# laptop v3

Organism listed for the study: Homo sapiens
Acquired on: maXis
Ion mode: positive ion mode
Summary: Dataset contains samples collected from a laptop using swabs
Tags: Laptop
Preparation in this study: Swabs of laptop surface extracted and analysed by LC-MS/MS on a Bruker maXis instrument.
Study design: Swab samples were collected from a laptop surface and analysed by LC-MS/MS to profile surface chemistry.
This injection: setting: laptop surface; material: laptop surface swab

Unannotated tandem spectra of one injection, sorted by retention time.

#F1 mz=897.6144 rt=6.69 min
large, >33%:
897.6112
medium, 8-33%:
107.0892; 139.0745; 204.8500; 489.2913; 543.3505; 628.3877; 772.4609; 893.6105; 895.6143

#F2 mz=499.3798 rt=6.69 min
large, >33%:
499.3769
medium, 8-33%:
131.0993; 189.1314; 197.1398; 210.7665; 228.1676; 245.1305; 246.0841; 261.0667; 497.3555

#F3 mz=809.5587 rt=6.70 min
large, >33%:
809.5625
medium, 8-33%:
184.0737
small, <8%:
151.1107; 157.1141; 225.1171; 313.1379; 337.1691; 513.2936; 547.3763; 807.5100

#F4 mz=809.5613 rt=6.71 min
large, >33%:
809.5605
small, <8%:
136.0356; 184.0749; 185.0824; 496.3411; 805.5201; 806.5183; 807.5182; 807.5555; 807.6110

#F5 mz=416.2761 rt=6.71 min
large, >33%:
416.2719
medium, 8-33%:
139.0557; 291.2730; 397.2896; 413.3321
small, <8%:
97.0707; 141.0726; 184.0675; 195.7935; 222.2530

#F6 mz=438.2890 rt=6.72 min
large, >33%:
438.2871
medium, 8-33%:
93.0670; 122.0269; 169.1018; 197.0504; 232.1376; 297.2013; 321.1944; 435.3073; 436.3066

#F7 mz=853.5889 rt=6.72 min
large, >33%:
853.5858
medium, 8-33%:
184.0702; 184.1086; 191.1028; 195.0985; 251.1824; 319.2480; 424.2239; 475.2950; 851.5552

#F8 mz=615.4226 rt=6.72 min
large, >33%:
615.4291
medium, 8-33%:
157.1041; 205.1271; 299.1706; 427.3166; 527.2160; 591.3934; 596.3892; 612.3672; 613.3990

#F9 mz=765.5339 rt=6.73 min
large, >33%:
765.5324
small, <8%:
111.1144; 339.1582; 408.3003; 427.2523; 598.9365; 760.2616; 762.4936; 763.4380; 763.4719

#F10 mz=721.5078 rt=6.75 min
large, >33%:
721.5072
small, <8%:
52.9826; 213.1200; 465.3350; 503.3074; 604.2769; 660.8538; 679.4785; 687.4950; 719.4592

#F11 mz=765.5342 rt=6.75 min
large, >33%:
765.5334
small, <8%:
223.1451; 465.3394; 550.3581; 560.3726; 631.4260; 761.4619; 762.4781; 763.4843; 764.0331

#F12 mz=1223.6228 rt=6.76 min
large, >33%:
1223.6191
small, <8%:
126.0575; 177.0992; 294.2091; 324.6749; 402.2354; 424.1010; 551.2402; 665.4399; 918.6718

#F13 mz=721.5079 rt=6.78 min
large, >33%:
721.5082
small, <8%:
168.0998; 205.1203; 305.2145; 313.2694; 493.3310; 631.0518; 717.4736; 719.4435; 719.5003

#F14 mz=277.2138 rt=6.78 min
large, >33%:
134.0607; 150.0554; 151.0638; 166.0862
medium, 8-33%:
106.0653; 135.0596; 152.0628
small, <8%:
114.9749; 150.0198; 167.0887

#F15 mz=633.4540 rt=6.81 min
large, >33%:
633.4546
small, <8%:
167.1008; 299.1906; 304.2631; 333.1693; 570.7092; 630.4279; 631.4127

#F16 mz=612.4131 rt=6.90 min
large, >33%:
612.4122
medium, 8-33%:
203.0511; 317.1690; 609.3881; 610.3953
small, <8%:
121.1033; 125.0591; 582.3496; 609.4265; 610.8391

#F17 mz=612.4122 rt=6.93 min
large, >33%:
612.4138
medium, 8-33%:
609.3806; 609.3995; 610.4088
small, <8%:
149.1352; 151.1056; 203.0567; 317.1701; 421.3448; 549.4109

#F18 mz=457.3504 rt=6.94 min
large, >33%:
457.3503
small, <8%:
55.9543; 119.0880; 125.0192; 139.0767; 155.0841; 189.8566; 197.8634; 233.0260; 343.3089

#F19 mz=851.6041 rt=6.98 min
large, >33%:
851.6064
small, <8%:
98.0410; 209.0889; 209.1272; 521.3005; 547.3196; 719.4664; 833.5225; 847.5472; 849.5402

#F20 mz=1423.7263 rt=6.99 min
large, >33%:
1423.7324
medium, 8-33%:
141.0703; 144.0930; 163.0796; 168.9649; 184.0720; 301.0604; 765.3591; 775.5428; 889.5307

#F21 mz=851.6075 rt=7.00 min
large, >33%:
851.6101
small, <8%:
195.0595; 267.1354; 311.2333; 331.1914; 365.1384; 403.2690; 739.7742; 835.6183; 849.5671

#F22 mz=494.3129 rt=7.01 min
large, >33%:
494.3141
medium, 8-33%:
99.0833; 149.1346; 158.9664; 339.2966; 381.2707; 457.3173; 491.3276; 492.3293; 492.3600

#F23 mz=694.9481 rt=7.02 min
large, >33%:
691.3636; 691.4559; 691.5292; 692.3647; 692.4344; 692.4725; 693.3584; 693.4249; 693.4329; 694.9496

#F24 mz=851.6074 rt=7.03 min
large, >33%:
851.6039
small, <8%:
138.0654; 150.0661; 198.1068; 318.1826; 359.2747; 691.4419; 833.5899; 848.5259; 849.5407

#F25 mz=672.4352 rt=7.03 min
large, >33%:
672.4342
medium, 8-33%:
123.0803; 347.2569; 379.2138; 589.4307; 590.4479; 669.4327; 669.4896; 670.4105; 670.5261

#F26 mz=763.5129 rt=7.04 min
large, >33%:
763.5181
medium, 8-33%:
184.0693; 365.1255; 423.3043; 507.2809; 717.5035; 759.5029; 760.5049; 761.4114; 761.4556

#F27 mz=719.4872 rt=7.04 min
large, >33%:
719.4863
medium, 8-33%:
717.4676
small, <8%:
209.1164; 407.2077; 417.2187; 463.2464; 547.3533; 650.4175; 660.4700; 716.4678

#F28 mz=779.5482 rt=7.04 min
large, >33%:
779.5456
medium, 8-33%:
69.9829; 301.1737; 435.3250; 465.3215; 659.4870; 776.4836; 776.5350; 777.4686; 777.5128

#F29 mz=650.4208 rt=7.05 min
large, >33%:
650.4210
medium, 8-33%:
647.4209; 647.4588; 648.4255; 648.4626
small, <8%:
531.3700; 633.4018; 647.3483; 648.3713; 648.3824

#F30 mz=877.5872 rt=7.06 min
large, >33%:
877.5854
small, <8%:
158.9613; 218.1247; 264.3120; 283.0152; 293.1559; 489.3232; 595.3419; 628.4070; 875.5896

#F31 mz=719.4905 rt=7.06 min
large, >33%:
719.4893
medium, 8-33%:
119.0901; 125.0961; 227.1251; 243.1231; 367.2146; 417.2272; 511.3423; 547.3547; 716.4402

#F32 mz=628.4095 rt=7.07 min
large, >33%:
628.4070
small, <8%:
347.2433; 389.2530; 421.3520; 437.3384; 563.3831; 609.4456; 622.4145; 625.4527; 626.4883

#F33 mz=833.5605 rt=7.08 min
large, >33%:
833.5588
small, <8%:
265.1174; 551.2974; 610.3336; 689.3934; 769.5497; 817.4548; 829.5375; 830.5518; 831.5372

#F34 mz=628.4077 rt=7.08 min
large, >33%:
628.4073
small, <8%:
263.1718; 285.1756; 359.2221; 389.2486; 439.3430; 551.4636; 610.3828; 625.3868; 626.4042

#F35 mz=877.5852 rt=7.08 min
large, >33%:
877.5840
medium, 8-33%:
175.0172; 283.0136; 873.5339; 875.5314; 875.5836
small, <8%:
158.9713; 409.2446; 467.3251; 874.6047

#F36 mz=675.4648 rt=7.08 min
large, >33%:
675.4645
medium, 8-33%:
261.2013; 288.1992; 349.1867; 419.2307; 515.3730; 528.3254; 615.4091; 641.9381; 673.4509

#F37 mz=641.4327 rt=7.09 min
large, >33%:
641.4326
medium, 8-33%:
606.3927; 606.8945; 639.4147; 639.4552
small, <8%:
365.1388; 608.4142; 634.0472; 638.4445; 638.4827

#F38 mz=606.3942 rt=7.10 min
large, >33%:
606.3958
medium, 8-33%:
283.2590; 603.4415; 604.4420
small, <8%:
199.1465; 264.1632; 353.2169; 366.1369; 489.3238; 603.5186

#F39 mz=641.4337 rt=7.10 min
large, >33%:
641.4332
medium, 8-33%:
606.3921; 639.4550
small, <8%:
211.0927; 505.3612; 606.8885; 607.8996; 638.4171; 638.4631; 639.9050

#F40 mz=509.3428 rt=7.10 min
large, >33%:
197.0789; 509.3443
medium, 8-33%:
147.0847; 159.0867; 211.1764; 313.2704; 314.2771; 321.2468; 467.3553; 507.3543

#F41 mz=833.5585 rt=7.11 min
large, >33%:
833.5574
medium, 8-33%:
184.0752; 226.9494; 313.2712; 525.3080; 573.4910; 665.4416; 830.5410; 831.5295; 831.5691

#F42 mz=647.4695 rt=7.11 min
large, >33%:
647.4682
medium, 8-33%:
645.4269
small, <8%:
109.0655; 146.0591; 236.9062; 244.1691; 351.2203; 361.2398; 530.3523; 644.4195

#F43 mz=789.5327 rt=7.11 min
large, >33%:
789.5319
medium, 8-33%:
787.5302
small, <8%:
154.9034; 169.1585; 184.0780; 187.1156; 507.3301; 785.5510; 786.0547; 787.0410

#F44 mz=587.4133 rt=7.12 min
large, >33%:
587.4128
medium, 8-33%:
584.3831; 584.8818; 585.3900
small, <8%:
95.0495; 95.0866; 331.1383; 421.2556; 584.4337; 585.4523

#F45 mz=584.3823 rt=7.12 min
large, >33%:
584.3821
small, <8%:
121.1015; 201.1411; 279.1633; 331.1744; 581.3583; 581.3760; 581.3944; 581.4120; 582.4131

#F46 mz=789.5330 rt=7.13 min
large, >33%:
789.5290
medium, 8-33%:
184.0774; 203.0890; 227.1188; 489.2864; 785.5443; 785.6532; 786.0540; 786.5563; 787.5187

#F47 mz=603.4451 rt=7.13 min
large, >33%:
603.4456
small, <8%:
176.0184; 230.1632; 292.1454; 317.1725; 535.3511; 588.6826; 600.4365; 601.3802; 601.4225

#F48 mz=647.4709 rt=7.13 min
large, >33%:
645.4352; 647.4669
medium, 8-33%:
95.0844; 145.0971; 161.0920; 317.1690; 319.2035; 333.1666; 531.3705; 644.4264

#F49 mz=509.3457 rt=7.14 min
large, >33%:
509.3444
medium, 8-33%:
105.0860; 143.0853; 197.0754; 313.2701; 314.2679; 397.2654; 467.3459; 506.3603; 507.3568

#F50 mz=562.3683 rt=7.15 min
large, >33%:
559.4177; 560.4200; 562.3713
small, <8%:
119.0903; 121.1039; 185.7772; 261.1442; 262.1476; 359.2177; 427.2043

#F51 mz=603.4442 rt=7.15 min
large, >33%:
603.4432
medium, 8-33%:
201.1361; 322.2075; 543.3588; 601.4097
small, <8%:
246.1521; 305.1806; 482.3167; 583.3516; 600.3889

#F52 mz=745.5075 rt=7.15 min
large, >33%:
745.5065
medium, 8-33%:
347.2630; 421.2884; 447.2306; 516.3329; 741.5065; 742.4788; 743.4376; 743.4966
small, <8%:
465.2593

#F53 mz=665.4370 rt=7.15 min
large, >33%:
663.4387; 665.4427
medium, 8-33%:
145.9344; 149.1032; 167.0446; 333.1537; 359.2134; 477.3388; 531.3232; 662.4537

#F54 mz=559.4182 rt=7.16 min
large, >33%:
559.4192
medium, 8-33%:
301.2105
small, <8%:
131.0879; 207.1361; 233.1187; 261.1434; 302.2120; 347.2589; 409.2936; 557.3812

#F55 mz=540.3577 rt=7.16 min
large, >33%:
540.3561
medium, 8-33%:
537.3812
small, <8%:
243.1296; 283.2563; 301.2121; 333.2416; 383.3314; 521.3904; 537.3360; 538.3747

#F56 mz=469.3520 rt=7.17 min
large, >33%:
71.9058; 137.1311; 155.0719; 157.0856; 165.1199; 213.0127; 264.3025; 432.3640; 455.6594; 467.3331

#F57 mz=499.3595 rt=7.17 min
large, >33%:
499.3607
medium, 8-33%:
497.3609
small, <8%:
151.1131; 156.0714; 183.1385; 219.8198; 243.1333; 441.2244; 496.5049; 497.3104

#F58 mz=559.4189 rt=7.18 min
large, >33%:
301.2115; 559.4160
medium, 8-33%:
557.3869
small, <8%:
261.1468; 302.2104; 313.2751; 319.2408; 347.2613; 402.2634; 488.3151

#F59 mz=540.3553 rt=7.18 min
large, >33%:
538.3801; 540.3560
medium, 8-33%:
81.8783; 181.1418; 203.1543; 313.2726; 401.2948; 514.1796; 537.3685; 537.4120

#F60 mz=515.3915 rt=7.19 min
large, >33%:
515.3882
medium, 8-33%:
513.3571
small, <8%:
173.1334; 184.0877; 208.1071; 257.2473; 275.2574; 377.7103; 393.2957; 399.2872

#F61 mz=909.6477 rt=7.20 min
large, >33%:
909.6499
small, <8%:
147.0824; 387.2494; 504.2887; 539.3541; 804.0299; 905.5919; 906.5506; 906.5938; 907.5798

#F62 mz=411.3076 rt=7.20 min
large, >33%:
411.3073
medium, 8-33%:
121.1036; 141.0723; 144.0043; 185.0079; 221.1305; 249.9953; 268.7757; 351.1791; 403.9557

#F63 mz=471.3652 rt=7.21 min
large, >33%:
471.3657
small, <8%:
141.0699; 158.1049; 211.9977; 247.1516; 252.1473; 329.1724; 329.2084; 364.2973; 414.3896

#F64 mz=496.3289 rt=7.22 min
large, >33%:
496.3316
medium, 8-33%:
481.3370; 493.3468; 494.3574
small, <8%:
125.0937; 153.1315; 161.1423; 265.1302; 428.6869; 457.3269

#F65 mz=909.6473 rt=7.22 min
large, >33%:
909.6467
small, <8%:
284.0282; 313.2780; 365.1366; 441.2223; 571.3818; 843.5976; 905.5421; 906.6059; 907.6072

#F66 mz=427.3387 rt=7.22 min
large, >33%:
427.3382
small, <8%:
133.0965; 187.1427; 207.2072; 217.1916; 273.2079; 313.1935; 326.2816; 381.2974; 424.3893

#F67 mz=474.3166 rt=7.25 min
large, >33%:
471.3642; 474.3149
medium, 8-33%:
121.0075; 144.0785; 251.1602; 316.1750; 349.2843; 403.2010; 407.3123; 472.3701

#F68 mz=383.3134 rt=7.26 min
large, >33%:
383.3121
medium, 8-33%:
117.0740; 143.0113; 147.0849; 153.0035; 157.0987; 170.1038; 172.9865; 187.0026; 201.1652

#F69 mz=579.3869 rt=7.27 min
large, >33%:
579.3863
medium, 8-33%:
267.1206; 577.3738
small, <8%:
143.0824; 268.1289; 276.1909; 323.1488; 323.1941; 445.3354; 447.3057

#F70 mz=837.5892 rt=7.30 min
large, >33%:
837.5883
medium, 8-33%:
523.3611
small, <8%:
107.0871; 335.2228; 365.1353; 521.3397; 524.3740; 582.3501; 834.5764; 835.5649

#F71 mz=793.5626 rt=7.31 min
large, >33%:
793.5628
small, <8%:
184.0769; 205.1201; 213.1295; 285.1152; 367.1953; 373.2355; 686.7904; 790.5615; 791.5139

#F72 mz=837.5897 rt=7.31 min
large, >33%:
837.5836
medium, 8-33%:
335.1790; 574.4852; 835.5181; 835.5789
small, <8%:
125.0947; 173.1334; 373.2350; 520.3341; 718.8088

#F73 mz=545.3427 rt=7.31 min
large, >33%:
233.0776; 289.0984; 301.2108; 545.3477
medium, 8-33%:
137.1300; 211.0957; 215.0634; 277.2162; 307.1095; 543.3753

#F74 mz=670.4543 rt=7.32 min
large, >33%:
670.4526
medium, 8-33%:
125.0949; 227.1251; 481.3462; 642.4116; 667.4559; 667.5164; 668.4790
small, <8%:
211.0984; 415.2173

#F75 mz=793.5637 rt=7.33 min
large, >33%:
793.5657
small, <8%:
109.1028; 184.0757; 301.2090; 365.1312; 373.2294; 427.3235; 789.5460; 790.5015; 791.5176

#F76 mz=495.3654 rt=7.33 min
large, >33%:
495.3622
medium, 8-33%:
91.0521; 96.0895; 109.1174; 111.0829; 245.1519; 313.2758; 335.2655; 381.2840; 493.3487

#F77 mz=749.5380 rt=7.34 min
large, >33%:
749.5383
small, <8%:
151.9869; 325.1836; 355.2754; 363.2394; 373.2407; 417.2120; 663.4373; 747.4943; 747.9796

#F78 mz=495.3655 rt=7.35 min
large, >33%:
495.3657
medium, 8-33%:
183.0975; 239.1254; 313.2746
small, <8%:
107.0844; 177.1681; 191.1881; 379.2701; 480.6687; 493.3440

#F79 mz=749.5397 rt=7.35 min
large, >33%:
749.5400
small, <8%:
188.1237; 420.2502; 591.3931; 685.4767; 691.4580; 745.5248; 746.5121; 746.9804; 747.5193

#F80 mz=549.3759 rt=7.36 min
large, >33%:
549.3781
medium, 8-33%:
211.0959; 547.3641
small, <8%:
173.7885; 176.9641; 212.1082; 259.1201; 427.9265; 502.8126; 525.0724

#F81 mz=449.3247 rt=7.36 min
large, >33%:
449.3237
medium, 8-33%:
447.3904
small, <8%:
105.0658; 160.0842; 207.0932; 264.2121; 283.2050; 325.2487; 327.0946; 431.3120

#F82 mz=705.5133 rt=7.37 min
large, >33%:
705.5145
small, <8%:
283.0221; 287.1655; 317.1751; 365.1353; 411.3659; 464.2338; 531.3687; 703.4645; 703.7913

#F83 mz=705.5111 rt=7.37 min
large, >33%:
705.5105
small, <8%:
365.6837; 377.2129; 495.3479; 653.7302; 663.4432; 686.4458; 703.4563; 703.4766; 703.4904

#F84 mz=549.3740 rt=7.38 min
large, >33%:
547.3551; 549.3737
medium, 8-33%:
546.3612; 547.0869; 547.3864
small, <8%:
155.1086; 479.3272; 480.3753; 485.2531; 536.3308

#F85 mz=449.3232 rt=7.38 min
large, >33%:
449.3229
medium, 8-33%:
145.1064; 156.9741; 166.8694; 181.0905; 187.1534; 319.7163; 320.2677; 353.2538; 447.3176

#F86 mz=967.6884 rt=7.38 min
large, >33%:
967.6879
small, <8%:
111.0073; 152.0357; 219.0593; 226.9525; 499.3789; 501.3274; 545.3054; 809.3835; 965.6427

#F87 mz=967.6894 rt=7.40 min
large, >33%:
967.6891
small, <8%:
229.1473; 304.2039; 369.2249; 497.3194; 543.3722; 547.3474; 563.3975; 901.6142; 965.6501

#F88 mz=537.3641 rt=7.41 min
large, >33%:
112.0195; 142.0873; 225.1038; 281.1351; 290.0484; 355.1587; 497.2218; 534.3794; 535.3542; 535.4056

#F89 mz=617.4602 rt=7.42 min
large, >33%:
617.4607
small, <8%:
121.0994; 136.1213; 190.0896; 198.9418; 317.1756; 411.2628; 457.9330; 614.7318; 615.4230

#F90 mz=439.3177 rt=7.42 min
large, >33%:
439.3177
medium, 8-33%:
386.1788
small, <8%:
95.0844; 165.0866; 169.9976; 217.1860; 233.2234; 243.1821; 329.7791; 437.2359

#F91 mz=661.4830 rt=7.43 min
large, >33%:
661.4851
medium, 8-33%:
659.4431
small, <8%:
217.2006; 247.0880; 321.1320; 491.3351; 523.3827; 527.3162; 658.4504; 659.7612

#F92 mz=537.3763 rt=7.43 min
large, >33%:
537.3726
medium, 8-33%:
109.1195; 133.1036; 149.0205; 151.0739; 159.1204; 195.1067; 239.1336; 307.2050; 313.2662

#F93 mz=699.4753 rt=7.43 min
large, >33%:
699.4759
medium, 8-33%:
401.2294; 697.4658
small, <8%:
233.1415; 362.9228; 402.2371; 405.1039; 527.3801; 635.4406; 696.4685

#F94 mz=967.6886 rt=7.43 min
large, >33%:
967.6918
medium, 8-33%:
461.2973; 965.6494
small, <8%:
175.1515; 327.1555; 388.2567; 440.3082; 463.2505; 549.3752; 611.4252

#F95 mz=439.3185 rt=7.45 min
large, >33%:
439.3194
small, <8%:
131.0808; 151.0151; 158.1249; 197.1394; 213.0820; 358.8035; 362.1637; 365.2773; 420.3167

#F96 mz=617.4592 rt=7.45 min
large, >33%:
617.4590
medium, 8-33%:
317.1720
small, <8%:
291.1945; 331.2321; 419.7299; 426.3458; 492.7230; 594.5153; 614.0729; 615.4299

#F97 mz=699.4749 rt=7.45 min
large, >33%:
699.4755
small, <8%:
313.2726; 401.2300; 402.2319; 403.2433; 419.2368; 542.4431; 696.4436; 697.4666; 697.5347

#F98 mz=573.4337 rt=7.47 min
large, >33%:
573.4331
small, <8%:
313.2888; 365.1748; 441.2908; 505.3505; 511.3987; 511.4561; 513.3587; 570.3912; 571.4033

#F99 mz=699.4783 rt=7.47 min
large, >33%:
699.4765
medium, 8-33%:
697.4745
small, <8%:
227.1322; 399.2336; 401.2238; 430.9032; 542.3259; 649.4064; 691.9020; 696.4736

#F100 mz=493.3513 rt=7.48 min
large, >33%:
453.3323; 493.3487
medium, 8-33%:
174.8699; 182.0984; 209.0894; 364.1723; 453.2469; 454.3383; 491.3615; 491.3954
